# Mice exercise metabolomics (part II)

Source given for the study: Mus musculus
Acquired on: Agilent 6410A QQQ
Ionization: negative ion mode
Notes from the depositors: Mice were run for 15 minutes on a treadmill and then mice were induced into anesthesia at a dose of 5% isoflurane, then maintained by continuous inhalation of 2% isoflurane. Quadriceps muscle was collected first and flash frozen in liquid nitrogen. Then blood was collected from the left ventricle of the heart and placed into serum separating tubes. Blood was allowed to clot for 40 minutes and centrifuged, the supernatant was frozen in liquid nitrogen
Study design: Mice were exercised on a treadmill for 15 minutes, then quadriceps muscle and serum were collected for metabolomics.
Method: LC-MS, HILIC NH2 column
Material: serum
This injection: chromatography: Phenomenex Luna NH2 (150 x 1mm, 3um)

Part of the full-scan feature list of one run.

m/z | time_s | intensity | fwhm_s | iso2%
269.249 | 232 | 7.2e3 | 13 | -
247.042 | 234 | 2.5e4 | 153 | -
245.044 | 234 | 1.4e4 | 57 | -
251.096 | 236 | 5.2e3 | 13 | -
176.046 | 237 | 3.2e3 | 154 | -
351.221 | 241 | 2.5e3 | 16 | -
255.234 | 242 | 1.8e5 | 14 | 2
241.218 | 250 | 4.4e3 | 17 | -
193.055 | 251 | 3.5e3 | 148 | -
227.203 | 260 | 9.7e3 | 18 | -
313.218 | 267 | 8.3e3 | 17 | -
303.234 | 274 | 4.0e3 | 18 | -
263.056 | 276 | 2.5e3 | 92 | -
249.038 | 282 | 9.1e3 | 159 | -
299.203 | 284 | 1.2e4 | 18 | -
199.172 | 291 | 3.2e3 | 28 | -
286.911 | 303 | 3.3e3 | 16 | -
232.926 | 304 | 5.1e3 | 148 | -
210.933 | 306 | 4.4e3 | 166 | -
208.935 | 309 | 9.8e3 | 166 | -
181.015 | 310 | 2.6e3 | 11 | -
274.053 | 316 | 2.7e3 | 141 | -
978.978 | 318 | 3.4e4 | 4 | -
805.986 | 318 | 2.9e4 | 3 | -
248.982 | 320 | 7.5e3 | 13 | -
193.065 | 320 | 3.3e3 | 13 | -
258.931 | 321 | 3.1e3 | 13 | -
283.274 | 323 | 3.8e3 | 13 | -
286.921 | 323 | 3.3e3 | 13 | -
176.055 | 323 | 3.0e3 | 13 | -
247.051 | 324 | 2.1e4 | 13 | -
172.968 | 324 | 5.7e3 | 13 | -
207.079 | 325 | 1.7e4 | 13 | 8
285.111 | 326 | 5.0e3 | 13 | -
263.065 | 328 | 2.4e3 | 13 | -
134.904 | 328 | 2.3e3 | 12 | -
175.053 | 329 | 2.2e4 | 13 | -
249.048 | 329 | 8.8e3 | 13 | -
157.133 | 330 | 2.9e3 | 13 | -
955.972 | 334 | 2.7e4 | 343 | -
255.234 | 337 | 7.3e3 | 7 | -
248.045 | 338 | 2.9e3 | 52 | -
258.923 | 339 | 3.1e3 | 178 | -
171.143 | 339 | 2.9e3 | 14 | -
255.235 | 346 | 8.4e3 | 373 | -
154.948 | 355 | 2.6e3 | 33 | -
283.266 | 356 | 4.2e3 | 204 | -
157.125 | 362 | 6.7e3 | 36 | -
285.103 | 373 | 5.1e3 | 283 | -
134.896 | 375 | 2.7e3 | 178 | -
143.110 | 390 | 1.0e4 | 12 | -
208.073 | 395 | 2.7e3 | 214 | -
263.057 | 395 | 2.7e3 | 214 | -
172.960 | 409 | 6.5e3 | 151 | -
207.071 | 411 | 1.8e4 | 285 | -
129.094 | 414 | 2.6e3 | 16 | -
193.056 | 435 | 3.4e3 | 148 | -
115.078 | 436 | 5.2e3 | 11 | -
175.045 | 438 | 2.4e4 | 316 | -
258.922 | 443 | 2.4e3 | 7 | -
242.178 | 448 | 1.0e4 | 10 | -
981.019 | 463 | 1.8e4 | 562 | -
248.974 | 483 | 8.0e3 | 464 | -
176.047 | 486 | 3.3e3 | 204 | -
121.032 | 491 | 5.3e3 | 11 | -
967.002 | 492 | 3.0e3 | 558 | -
258.922 | 492 | 2.5e3 | 8 | -
193.055 | 495 | 3.4e3 | 8 | -
982.019 | 509 | 3.1e3 | 305 | -
193.056 | 525 | 3.2e3 | 178 | -
325.022 | 538 | 2.5e3 | 29 | -
176.047 | 553 | 2.5e3 | 58 | -
283.264 | 555 | 3.7e3 | 12 | -
283.265 | 561 | 3.4e3 | 16 | -
325.024 | 563 | 2.5e3 | 11 | -
247.043 | 564 | 2.6e4 | 430 | 46
330.920 | 564 | 2.7e3 | 56 | 51
258.923 | 565 | 3.9e3 | 99 | -
263.055 | 565 | 2.6e3 | 39 | -
261.058 | 566 | 6.7e3 | 297 | -
176.047 | 582 | 2.4e3 | 77 | -
283.266 | 586 | 3.5e3 | 131 | -
248.044 | 590 | 2.9e3 | 9 | -
248.045 | 609 | 3.7e3 | 81 | -
128.037 | 626 | 3.6e3 | 9 | -
274.054 | 629 | 4.1e3 | 237 | -
199.806 | 646 | 2.3e3 | 51 | -
248.043 | 666 | 2.8e3 | 13 | -
288.914 | 667 | 2.4e3 | 6 | -
141.018 | 668 | 6.7e3 | 92 | -
172.961 | 670 | 5.8e3 | 8 | -
59.016 | 686 | 2.6e3 | 111 | -
197.809 | 692 | 5.7e3 | 133 | -
210.934 | 705 | 6.0e3 | 376 | -
248.045 | 710 | 3.1e3 | 103 | -
345.091 | 712 | 3.1e3 | 285 | -
261.059 | 719 | 4.1e3 | 85 | -
134.895 | 723 | 3.7e3 | 385 | -
966.001 | 736 | 9.5e3 | 474 | -
339.036 | 742 | 2.4e3 | 174 | -
